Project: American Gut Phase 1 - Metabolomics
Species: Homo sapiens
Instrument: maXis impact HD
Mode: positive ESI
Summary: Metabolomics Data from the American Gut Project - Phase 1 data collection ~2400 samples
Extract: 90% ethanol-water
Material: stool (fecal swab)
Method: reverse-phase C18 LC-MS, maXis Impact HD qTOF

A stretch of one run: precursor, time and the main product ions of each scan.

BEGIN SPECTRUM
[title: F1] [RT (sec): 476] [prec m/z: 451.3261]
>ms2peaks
85.1012:4.1
89.0592:33.7
98.9821:3.1
99.1170:3.9
123.1144:3.2
131.0687:7.6
133.0851:33.2
177.1134:25.7
178.1140:3.6
221.1407:5.7
267.2700:6.8
311.2938:100.0
312.2977:13.8
313.2946:5.2
END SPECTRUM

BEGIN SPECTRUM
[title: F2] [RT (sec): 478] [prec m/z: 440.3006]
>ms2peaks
90.0629:55.9
99.0851:67.8
144.0910:40.7
147.0699:67.8
177.1082:54.2
194.1838:37.3
232.1364:83.1
267.2697:39.0
311.2928:89.8
312.2961:61.0
350.2589:61.0
381.1768:35.6
431.2648:52.5
438.4958:100.0
END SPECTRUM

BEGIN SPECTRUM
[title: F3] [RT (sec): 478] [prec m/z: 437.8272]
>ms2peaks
98.9839:100.0
113.1338:11.5
116.9910:16.1
177.1111:9.5
186.2199:7.2
223.1613:9.5
257.1896:10.4
311.3181:11.2
312.2936:10.7
317.3214:7.2
389.2737:9.5
401.3173:14.7
419.3732:10.1
435.2277:9.2
END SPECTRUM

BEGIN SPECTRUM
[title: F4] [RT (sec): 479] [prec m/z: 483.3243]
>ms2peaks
137.1319:9.5
175.1330:4.7
231.2001:4.5
245.1547:5.8
256.0700:5.3
316.2215:8.4
361.3055:5.3
373.7321:5.0
377.1269:5.8
382.3113:7.7
385.1340:4.7
460.2792:5.3
481.2542:5.8
483.3279:100.0
END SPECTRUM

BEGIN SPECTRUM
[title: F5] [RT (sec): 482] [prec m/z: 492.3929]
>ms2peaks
98.9648:6.3
103.0370:5.0
137.0923:5.9
173.0182:4.0
221.8669:4.8
283.2482:9.9
291.1992:4.8
311.2974:100.0
312.3011:10.9
315.3058:5.3
373.3373:4.6
439.2270:4.2
489.3387:4.8
490.3613:7.6
END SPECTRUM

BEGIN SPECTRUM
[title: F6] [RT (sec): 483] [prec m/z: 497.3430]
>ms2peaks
87.0442:21.8
98.9865:14.5
99.0457:11.3
113.0917:13.3
121.1024:10.5
123.1224:12.9
133.0830:10.9
171.1392:12.9
311.2979:100.0
327.2927:10.9
467.3678:10.9
494.5642:12.9
495.3181:12.5
495.5701:48.0
END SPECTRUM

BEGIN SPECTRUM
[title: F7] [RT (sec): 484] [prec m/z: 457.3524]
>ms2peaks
107.0865:5.4
109.0982:7.3
120.0784:3.7
124.0797:5.4
125.0933:2.6
125.1286:3.0
229.1705:2.9
311.2195:3.3
311.2944:69.1
312.2892:14.1
314.2809:3.1
354.3327:3.2
437.1942:3.3
457.3555:100.0
END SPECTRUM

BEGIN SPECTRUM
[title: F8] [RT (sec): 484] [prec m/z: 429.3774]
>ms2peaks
87.0441:5.3
135.0796:5.3
163.0750:5.7
165.0903:100.0
165.1373:6.5
166.0922:11.5
193.2028:6.1
205.1170:5.9
286.0697:5.5
311.2939:16.6
337.3609:5.5
410.3500:5.5
427.2965:8.1
427.3530:5.3
END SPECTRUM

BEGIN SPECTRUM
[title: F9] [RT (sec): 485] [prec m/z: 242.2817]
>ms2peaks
85.0635:3.5
85.1032:12.6
99.1186:4.2
130.0622:4.4
199.1660:3.1
218.8500:2.7
218.8718:2.4
242.2840:100.0
END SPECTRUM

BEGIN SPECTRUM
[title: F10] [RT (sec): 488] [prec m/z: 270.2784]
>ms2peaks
83.0792:10.6
97.1014:6.6
150.1321:3.5
151.1122:5.8
158.1459:4.2
172.1747:11.1
270.2807:100.0
END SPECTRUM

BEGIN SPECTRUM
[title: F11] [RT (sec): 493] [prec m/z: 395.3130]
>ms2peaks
152.1517:3.5
189.1273:4.8
197.0264:4.6
213.1522:4.0
276.0868:8.1
305.2230:5.0
324.3090:7.5
342.3175:3.3
343.3416:4.8
377.3230:3.5
393.2291:8.4
393.3210:15.7
395.3115:100.0
END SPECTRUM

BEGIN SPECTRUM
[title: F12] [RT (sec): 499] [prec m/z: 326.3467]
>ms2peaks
93.0692:10.3
97.0596:4.6
98.9813:5.4
214.2151:4.6
257.2668:4.9
283.3180:6.8
284.2858:6.8
320.7219:6.2
326.3423:100.0
END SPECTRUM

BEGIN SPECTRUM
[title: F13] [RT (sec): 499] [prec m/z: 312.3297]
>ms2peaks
86.0906:4.0
110.0970:3.5
123.1222:6.6
187.1610:2.7
197.1304:5.0
198.1796:2.9
209.0905:2.4
255.1512:4.6
270.2902:5.0
292.7437:2.6
312.3254:100.0
END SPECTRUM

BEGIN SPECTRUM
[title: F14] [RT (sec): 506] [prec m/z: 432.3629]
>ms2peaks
98.9822:100.0
135.0787:9.9
151.0748:8.4
151.0969:7.1
164.0827:19.9
189.0925:7.4
191.1050:15.5
192.1118:7.2
194.9939:8.9
202.1282:7.2
267.1722:9.8
325.3144:8.8
415.2466:7.2
432.3636:54.4
END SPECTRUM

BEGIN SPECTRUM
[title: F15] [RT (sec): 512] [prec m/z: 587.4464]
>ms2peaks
81.0687:10.5
86.0609:7.3
87.0426:14.0
117.0876:6.3
199.1681:7.1
227.2014:69.2
228.2050:20.1
283.2635:6.7
303.1693:7.6
311.2944:6.6
312.2929:6.1
345.3524:6.9
525.4237:8.0
585.4341:100.0
END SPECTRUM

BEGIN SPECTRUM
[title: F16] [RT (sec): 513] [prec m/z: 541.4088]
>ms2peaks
87.0413:14.6
117.0896:13.9
141.1269:5.7
142.0258:11.5
190.1237:6.3
199.1315:8.6
203.1260:6.7
283.2763:11.0
309.2866:6.2
479.0930:6.8
538.5354:8.6
539.3925:9.8
539.4291:10.6
541.4020:100.0
END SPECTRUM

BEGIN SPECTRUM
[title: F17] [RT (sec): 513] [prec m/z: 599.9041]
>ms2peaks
87.0423:16.6
115.0724:7.7
117.0893:18.4
173.1518:7.2
200.1225:6.4
214.1495:7.5
227.1987:100.0
228.2058:34.1
230.2042:8.0
301.1860:6.1
531.9039:6.4
596.4178:6.1
597.4207:14.6
598.3826:5.9
END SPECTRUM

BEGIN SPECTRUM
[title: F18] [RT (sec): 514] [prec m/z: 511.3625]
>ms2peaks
81.0712:2.9
95.0832:4.1
98.9803:2.8
142.0259:6.4
175.1288:4.3
220.8876:3.6
256.2636:2.7
508.5439:41.3
509.2298:2.6
509.3186:7.3
509.4726:5.3
509.5017:3.9
509.5506:25.3
511.3607:100.0
END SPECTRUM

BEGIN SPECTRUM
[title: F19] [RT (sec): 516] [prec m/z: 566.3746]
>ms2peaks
117.0541:19.8
117.0882:10.0
133.0836:5.4
175.1320:5.4
227.2005:100.0
228.2047:18.9
233.1778:12.9
282.2773:21.9
310.3100:22.3
311.2959:13.3
562.1887:5.3
563.3812:5.3
564.3781:6.2
566.3750:71.8
END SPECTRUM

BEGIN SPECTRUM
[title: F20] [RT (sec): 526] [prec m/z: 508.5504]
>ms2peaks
85.0183:1.9
85.0990:1.7
87.0457:2.7
183.0760:1.8
227.2000:4.6
268.2538:1.9
282.2817:1.8
284.2997:4.4
337.1003:1.7
340.3328:1.8
413.8970:1.7
484.3793:2.3
506.5653:2.3
508.5463:100.0
END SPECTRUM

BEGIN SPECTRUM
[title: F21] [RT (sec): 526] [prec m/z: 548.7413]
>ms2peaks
87.0424:9.2
99.0788:13.8
108.0847:17.2
117.0906:100.0
146.1101:18.8
171.1366:10.5
175.1331:72.1
199.1714:18.1
204.1544:13.1
227.2011:22.9
233.1726:27.1
255.2253:12.0
291.2119:8.8
311.2968:11.9
END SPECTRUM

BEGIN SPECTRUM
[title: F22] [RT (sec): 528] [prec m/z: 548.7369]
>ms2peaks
99.0791:10.2
108.0824:13.0
115.0737:15.3
117.0894:88.8
118.0912:8.4
133.0849:6.6
146.1115:16.2
175.1321:100.0
176.1400:7.6
204.1520:10.4
233.1711:18.3
255.2368:12.8
291.2174:11.8
311.2935:25.5
END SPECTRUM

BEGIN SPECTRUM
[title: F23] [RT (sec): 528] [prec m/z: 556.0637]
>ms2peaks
81.0297:47.9
117.0892:62.4
137.1059:28.8
175.1307:73.6
186.1242:90.9
204.1552:36.1
215.1495:22.1
227.1978:24.5
244.1662:31.8
273.1965:19.7
291.2128:19.4
389.2502:19.1
553.4085:100.0
554.4070:66.1
END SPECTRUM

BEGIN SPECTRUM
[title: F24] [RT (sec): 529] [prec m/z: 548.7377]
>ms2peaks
108.0844:10.7
115.0750:15.4
117.0900:100.0
137.1059:10.7
146.1067:13.5
175.1330:90.8
176.1329:7.3
204.1574:10.6
233.1758:30.5
234.1805:9.0
311.3010:23.5
349.2647:6.9
407.3011:8.9
508.5434:6.6
END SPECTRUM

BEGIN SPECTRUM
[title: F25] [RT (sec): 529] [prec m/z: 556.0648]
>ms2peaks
81.0314:29.2
101.0934:11.1
117.0905:100.0
124.0871:24.5
157.1037:16.5
175.1320:58.3
176.1358:11.1
186.1256:80.1
215.1415:32.0
227.1981:17.3
233.1759:50.9
311.2923:12.5
553.3828:17.7
553.4196:24.7
END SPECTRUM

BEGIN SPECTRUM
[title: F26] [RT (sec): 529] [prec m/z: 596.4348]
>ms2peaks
86.0586:44.0
87.0461:29.5
102.0763:19.6
117.0896:100.0
118.0927:17.9
130.0882:14.8
131.0997:17.0
144.1053:31.0
175.1337:47.2
246.1724:14.5
309.2852:15.9
310.3108:27.8
311.2941:58.3
593.3892:15.1
END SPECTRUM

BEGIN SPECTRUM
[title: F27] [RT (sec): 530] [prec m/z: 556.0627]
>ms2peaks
81.0305:37.9
117.0912:98.0
146.1097:13.4
166.1280:14.5
175.1328:84.1
186.1260:100.0
204.1492:17.2
215.1446:38.8
227.2014:21.9
233.1764:88.4
244.1725:26.8
291.2188:30.3
553.4062:19.0
554.4348:18.5
END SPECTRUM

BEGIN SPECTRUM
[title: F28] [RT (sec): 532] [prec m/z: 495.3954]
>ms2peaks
85.1051:11.0
87.0445:7.0
98.9825:100.0
109.0971:6.6
204.1951:10.8
227.2022:7.0
267.1679:13.6
273.2381:6.6
309.2927:9.2
421.2509:6.6
434.3380:8.7
435.3602:20.7
436.3174:7.3
457.3391:14.6
END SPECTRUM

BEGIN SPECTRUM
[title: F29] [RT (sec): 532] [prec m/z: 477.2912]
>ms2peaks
85.1015:1.9
98.9835:100.0
116.9922:8.0
169.1972:1.7
219.2106:1.9
253.0400:6.6
267.1699:18.1
311.2933:1.9
365.1826:3.8
415.1807:2.4
435.3580:12.6
436.3618:3.9
437.3637:3.6
475.3059:1.9
END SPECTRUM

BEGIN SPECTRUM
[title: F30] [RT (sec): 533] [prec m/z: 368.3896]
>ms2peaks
118.0319:2.4
143.0683:3.3
144.1454:4.2
171.0825:3.9
175.1318:2.4
184.1673:2.0
187.1272:2.6
279.2284:2.6
349.3186:2.1
366.3624:2.3
368.3911:100.0
END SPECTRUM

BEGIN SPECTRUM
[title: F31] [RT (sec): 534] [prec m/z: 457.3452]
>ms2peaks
81.0668:7.3
87.0424:7.7
109.0946:7.0
138.1303:10.0
139.0170:8.7
173.1277:10.0
202.1658:8.7
286.2279:7.3
291.2272:10.3
325.2473:7.0
391.3003:8.3
455.2918:12.0
455.3376:7.7
457.3457:100.0
END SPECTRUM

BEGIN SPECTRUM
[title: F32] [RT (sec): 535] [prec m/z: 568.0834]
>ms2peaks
117.0898:80.8
146.1117:31.8
175.1323:54.3
227.1986:44.0
233.1743:45.0
282.2780:100.0
283.2837:29.5
284.2639:19.2
309.3338:31.4
310.3108:79.8
311.3170:17.9
327.3382:41.4
565.5705:96.7
566.5684:49.0
END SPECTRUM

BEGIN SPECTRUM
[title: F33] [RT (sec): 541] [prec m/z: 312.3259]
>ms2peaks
172.0939:6.1
195.1110:10.3
196.1238:6.1
211.1459:5.1
294.3241:7.0
310.2764:9.6
310.3105:11.2
310.3331:14.1
312.3288:100.0
END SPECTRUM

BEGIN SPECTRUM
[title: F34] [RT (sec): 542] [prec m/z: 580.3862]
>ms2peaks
117.0908:26.2
159.1354:11.7
175.1326:11.9
186.1245:15.5
227.1975:31.0
243.0868:11.1
255.2305:20.6
256.2369:9.3
273.1881:10.9
324.2863:10.1
380.2573:12.7
479.2403:10.5
578.4156:18.7
580.3890:100.0
END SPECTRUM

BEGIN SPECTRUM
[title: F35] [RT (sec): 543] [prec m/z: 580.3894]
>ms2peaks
81.0304:9.5
95.0855:9.7
117.0933:16.3
157.1041:14.3
186.1225:15.5
199.1162:9.0
215.1459:16.4
227.1976:9.0
255.2319:26.6
273.1896:9.0
282.2787:8.7
409.2673:8.1
577.3878:12.4
580.3862:100.0
END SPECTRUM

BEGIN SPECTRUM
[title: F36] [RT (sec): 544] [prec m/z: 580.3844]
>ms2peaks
81.0299:20.1
99.0802:8.0
115.0749:14.6
117.0902:27.5
157.1199:9.9
166.1302:8.7
186.1214:17.0
215.1421:9.7
227.2037:27.3
282.1993:10.0
302.2022:10.8
313.2888:10.6
577.9034:12.5
580.3859:100.0
END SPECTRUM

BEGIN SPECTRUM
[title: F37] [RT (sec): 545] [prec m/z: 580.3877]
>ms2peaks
81.0313:10.3
117.0898:18.3
175.1372:8.9
227.2012:17.6
233.1720:8.9
273.1833:11.5
291.2241:9.8
295.2774:7.8
309.3230:9.1
310.3125:16.2
313.3065:8.3
577.3916:7.3
578.4125:8.2
580.3904:100.0
END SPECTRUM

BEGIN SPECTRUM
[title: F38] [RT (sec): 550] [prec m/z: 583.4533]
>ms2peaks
87.0429:2.7
99.0804:1.9
117.0900:12.7
146.1064:1.8
157.1254:1.8
163.1469:2.2
175.1314:12.8
204.1538:2.6
233.1732:4.9
280.2348:2.9
282.2889:2.7
283.2658:2.2
581.4391:100.0
583.4522:43.4
END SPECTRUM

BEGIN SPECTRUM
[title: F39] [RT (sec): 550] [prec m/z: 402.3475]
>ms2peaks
83.0096:8.7
83.0841:7.7
95.0472:4.8
124.0476:7.7
125.1291:6.3
137.0605:16.9
138.0661:12.6
163.0851:9.0
177.0918:12.6
178.1019:8.0
221.1373:4.8
400.2635:5.3
400.3202:5.3
402.3516:100.0
END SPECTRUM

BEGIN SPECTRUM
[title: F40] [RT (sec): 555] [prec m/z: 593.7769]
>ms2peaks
81.0305:15.2
87.0409:9.9
99.0794:9.7
117.0900:100.0
118.0920:9.5
175.1325:28.4
186.1213:16.0
215.1467:22.2
233.1784:16.5
244.1649:15.0
273.1834:11.7
291.2140:10.6
310.3170:19.8
591.4462:6.5
END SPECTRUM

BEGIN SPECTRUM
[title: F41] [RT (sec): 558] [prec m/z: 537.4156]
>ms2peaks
87.0422:31.4
173.1157:10.6
198.9107:28.2
227.1085:15.4
242.2561:10.6
256.2625:12.8
281.2965:14.4
282.2804:100.0
283.3017:22.1
299.3036:28.9
311.3047:10.9
499.3902:10.9
521.5533:11.5
537.4141:85.9
END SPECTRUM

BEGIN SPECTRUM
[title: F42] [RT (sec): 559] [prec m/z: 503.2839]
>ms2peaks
117.0879:9.8
122.1044:7.2
127.1107:10.2
151.0969:8.2
309.2817:10.8
407.3334:5.9
457.2863:16.1
458.2793:7.9
459.2891:7.2
483.3050:6.6
486.3301:6.2
501.3298:18.0
501.3698:12.5
503.2767:100.0
END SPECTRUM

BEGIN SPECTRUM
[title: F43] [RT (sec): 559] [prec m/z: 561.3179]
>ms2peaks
124.0875:17.2
200.1240:10.4
210.1938:9.9
234.0052:10.2
252.2756:14.4
271.2792:11.9
282.2816:54.8
299.3106:23.4
310.3088:76.0
403.2892:9.6
435.3532:10.7
515.3234:18.1
558.5314:11.3
559.3812:100.0
END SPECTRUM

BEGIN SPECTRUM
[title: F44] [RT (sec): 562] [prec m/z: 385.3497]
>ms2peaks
81.0670:6.5
97.0641:35.0
109.0642:23.8
123.1172:8.5
145.1036:9.4
179.1801:7.6
233.1867:9.7
328.3036:7.4
338.3415:32.3
339.3413:12.6
383.1347:7.9
383.2778:13.2
383.3632:7.1
385.3449:100.0
END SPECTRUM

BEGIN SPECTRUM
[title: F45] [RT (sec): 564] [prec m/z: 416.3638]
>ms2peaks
111.0390:4.4
123.0768:4.6
135.0845:4.8
135.1201:5.2
150.0685:28.7
151.0736:94.8
152.0786:20.6
176.0813:5.2
177.0905:10.8
184.2032:4.4
191.1073:22.2
205.1185:6.6
247.1840:4.8
416.3647:100.0
END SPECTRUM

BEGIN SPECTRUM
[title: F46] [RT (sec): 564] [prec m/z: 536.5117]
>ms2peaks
87.0416:27.0
198.9066:17.9
205.1075:9.7
236.2395:13.9
262.2517:21.3
281.2900:21.9
282.2826:100.0
283.1957:10.2
283.2769:34.1
284.3047:11.1
331.0681:9.4
501.4926:10.2
518.4925:12.2
519.5232:11.9
END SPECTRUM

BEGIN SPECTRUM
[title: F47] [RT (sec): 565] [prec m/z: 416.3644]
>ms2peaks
113.1327:1.6
123.0793:3.8
131.0839:1.4
135.0759:2.5
150.0678:10.9
151.0744:58.5
152.0794:7.7
177.0918:5.1
178.0912:1.4
191.1072:17.5
205.1220:6.0
219.1351:1.4
373.3063:1.4
416.3651:100.0
END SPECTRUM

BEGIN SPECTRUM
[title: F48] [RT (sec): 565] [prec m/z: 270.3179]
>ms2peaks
85.0990:7.3
111.1147:5.9
123.1156:8.4
158.1513:8.4
178.1245:5.9
270.3174:100.0
END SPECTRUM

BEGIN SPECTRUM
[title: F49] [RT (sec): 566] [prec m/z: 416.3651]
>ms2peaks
119.0875:2.0
122.0727:1.9
123.0818:1.6
135.0820:1.5
135.1120:1.6
150.0647:6.2
151.0750:52.2
152.0794:9.2
163.0774:1.5
177.0905:8.7
191.1058:12.9
192.1038:3.8
205.1235:5.9
416.3644:100.0
END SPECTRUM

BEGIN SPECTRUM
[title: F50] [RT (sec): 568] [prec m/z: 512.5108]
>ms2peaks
203.1250:12.3
227.1986:10.6
253.2610:12.3
256.2622:9.9
270.2782:30.3
271.2776:16.7
274.2853:8.6
284.3042:8.6
476.4767:9.6
494.4982:47.5
495.4931:36.2
509.4042:9.1
509.8068:8.9
512.5039:100.0
END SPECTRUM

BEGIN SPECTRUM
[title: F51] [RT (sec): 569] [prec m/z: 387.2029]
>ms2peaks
85.0261:7.0
97.0636:8.3
109.1020:6.7
125.0606:4.8
147.1189:5.2
227.0166:6.1
235.1709:6.3
248.1351:5.9
341.1867:7.2
342.2034:5.0
370.3605:4.6
385.2523:20.4
385.3458:7.0
387.2000:100.0
END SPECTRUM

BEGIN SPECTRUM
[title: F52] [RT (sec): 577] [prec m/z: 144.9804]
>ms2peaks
104.0472:5.8
121.9443:8.9
121.9652:100.0
127.1133:4.9
131.9630:24.8
144.9793:24.8
END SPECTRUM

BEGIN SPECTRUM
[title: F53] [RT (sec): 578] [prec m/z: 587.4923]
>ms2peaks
87.0431:5.6
199.1740:8.5
212.2435:7.3
227.2004:100.0
228.2033:15.7
235.1272:4.4
255.2316:55.6
256.2286:15.7
438.2527:8.5
479.3205:5.4
494.5478:5.0
567.5294:5.2
585.3885:9.1
585.5397:7.1
END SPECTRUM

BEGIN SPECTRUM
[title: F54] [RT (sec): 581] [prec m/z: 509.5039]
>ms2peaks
226.2154:6.4
253.2632:33.4
254.2475:78.1
255.2490:25.9
260.2059:7.3
271.2731:14.4
281.2988:13.4
282.2788:100.0
283.1791:6.4
283.2834:35.9
299.3012:10.3
300.3206:9.4
506.3484:5.3
509.5068:83.6
END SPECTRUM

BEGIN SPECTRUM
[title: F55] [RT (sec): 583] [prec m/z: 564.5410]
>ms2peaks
121.1034:13.2
281.2720:11.6
282.2770:35.2
283.2788:21.8
284.2887:15.6
310.3089:42.6
311.3114:13.7
311.9473:8.5
327.3372:28.1
515.3141:20.1
561.3275:100.0
561.3903:17.3
562.3238:36.6
564.5429:20.1
END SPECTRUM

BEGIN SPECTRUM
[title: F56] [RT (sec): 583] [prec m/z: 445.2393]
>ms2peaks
89.0584:6.4
111.0793:6.4
111.1123:14.0
131.0882:6.2
221.1931:5.7
359.0154:5.5
371.1996:5.7
399.2363:27.6
400.2437:5.7
424.2602:5.7
428.3452:5.5
432.1509:6.9
443.3394:41.6
445.2431:100.0
END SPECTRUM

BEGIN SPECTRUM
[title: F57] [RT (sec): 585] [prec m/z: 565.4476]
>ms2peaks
281.2958:20.3
282.2819:80.3
283.2888:24.4
300.2914:18.3
310.3163:53.6
311.2977:15.6
326.2731:16.3
327.3409:22.0
489.5026:11.9
547.5323:11.5
562.3212:42.0
562.4954:14.2
563.3438:27.1
565.4471:100.0
END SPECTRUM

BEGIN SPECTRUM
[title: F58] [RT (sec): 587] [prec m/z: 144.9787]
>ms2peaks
121.9657:100.0
131.9620:14.8
133.9608:6.5
144.9810:18.1
END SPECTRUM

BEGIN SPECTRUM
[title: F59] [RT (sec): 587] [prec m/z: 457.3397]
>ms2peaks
119.0778:7.2
143.1071:5.0
165.0879:5.0
171.0085:8.5
289.1530:4.0
347.1746:7.5
378.2234:8.5
391.3008:5.5
412.2746:7.5
414.2083:4.7
443.2715:6.2
452.9092:4.7
455.4272:6.5
457.3426:100.0
END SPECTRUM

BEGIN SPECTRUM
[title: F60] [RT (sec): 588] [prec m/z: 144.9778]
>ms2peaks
80.9367:3.2
121.9647:100.0
123.9675:3.7
127.0736:3.0
131.9590:13.2
132.9457:3.4
133.9588:5.3
END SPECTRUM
